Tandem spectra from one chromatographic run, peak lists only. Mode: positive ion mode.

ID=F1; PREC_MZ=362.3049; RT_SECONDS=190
       m/e  Abundance
  354.1707          6
  353.1672         38
  341.3239         19
  341.1311          4
  340.3212        100
  336.1492          7
  335.1583         38
  323.1641          5
  317.1424         17
  303.1973          7
  302.1982         27
  301.1776         12
  295.0717          5
  291.1330          4
  284.2704         10
  283.2639         86
  202.1183          5
  123.1242          6

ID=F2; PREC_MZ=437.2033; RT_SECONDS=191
       m/e  Abundance
  437.1971         13
  354.1711         18
  353.1661         61
  339.1586          4
  337.1530          4
  336.1585         26
  335.1566        100
  318.1506          9
  317.1444         51
  297.1025         10
  279.0932          8
  261.0804          5
  149.0556          5

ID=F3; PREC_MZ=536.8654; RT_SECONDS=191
       m/e  Abundance
  535.3302         10
  497.2054          9
  484.2115          9
  483.2006          9
  463.2544         12
  435.1947          9
  396.1903         11
  353.1666         67
  337.1086         22
  335.1541        100
  317.1422         31
  312.7583          9
  296.1650         11
  279.0846         11
  261.0856          9
  215.1591         10
  202.0957         10
  169.0861          9

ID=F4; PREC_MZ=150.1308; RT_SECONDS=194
       m/e  Abundance
  150.1290        100
  137.1082          2
  136.1097          4
  135.1056         43
  134.0971          8

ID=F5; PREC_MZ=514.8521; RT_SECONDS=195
       m/e  Abundance
  514.8457         48
  513.3171         11
  512.3820         14
  476.3232          8
  424.3203          9
  385.2444         10
  368.3647          9
  364.2196          9
  345.2358         19
  332.1856         26
  312.2891         35
  303.2058          9
  302.1945         43
  255.2395          9
  203.1124          8
  202.1130         16
  193.1388        100
  184.1568         10

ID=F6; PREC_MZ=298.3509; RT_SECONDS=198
       m/e  Abundance
  298.3484        100
  242.1099         11
  185.0786         15
  184.0727         20

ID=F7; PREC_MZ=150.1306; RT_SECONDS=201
       m/e  Abundance
  150.1297        100
  136.1061          5
  135.1049         47
  134.0982          8
  122.0929          2
  121.0948          2
  120.0840          2

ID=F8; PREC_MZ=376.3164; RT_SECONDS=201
       m/e  Abundance
  370.3546          4
  369.3569         36
  368.3549        100
  326.2762          4
  312.3003         21
  311.2972         97
  303.2045          9
  302.1970         36
  264.1131          5
  123.1211          9

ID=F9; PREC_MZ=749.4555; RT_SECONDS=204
       m/e  Abundance
  749.4482         37
  747.9431          8
  747.4385         13
  746.4613          9
  746.2422          8
  733.4055          8
  595.3411          7
  507.1545          7
  421.2294         14
  420.7040         10
  410.1839          8
  409.1703          7
  387.1927         26
  386.2129          9
  385.2045        100
  365.1457         15
  313.1801         46
  243.1988          8

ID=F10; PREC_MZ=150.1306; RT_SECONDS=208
       m/e  Abundance
  150.1288        100
  136.1076          8
  135.1044         43
  134.0967          6
  120.0848          3

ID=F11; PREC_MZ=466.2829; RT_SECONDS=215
       m/e  Abundance
  464.3067         50
  463.3048        100
  437.1854          6
  419.1779          5
  412.2716          6
  393.1983          4
  387.2840          5
  367.1515          6
  355.0862          7
  333.1752          4
  319.0348          5

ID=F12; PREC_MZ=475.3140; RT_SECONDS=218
       m/e  Abundance
  475.3091        100
  473.3448         23
  472.7994          4
  472.2964          7
  468.5088          4
  449.2835          4
  407.2211          4
  405.1819          3
  363.1779          4
  322.1624          4
  295.1856          4
  294.1764          9
  293.1745         33
  206.1258          3
  205.1357         19

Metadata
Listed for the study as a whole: unidentified soil organisms, unidentified plant colonizing microorganisms
Acquired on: micrOTOF-Q II
Preparation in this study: Swabs soaked in ethyl acetate used to sample plant surfaces and soil; extracts analysed by LC-MS on a micrOTOF-Q II.
Sample: material: leaf swab; extract: ethyl acetate
Dataset: Tomato Plant 3D Swabs with controls
Tags: plants, microbiome, soil
MassIVE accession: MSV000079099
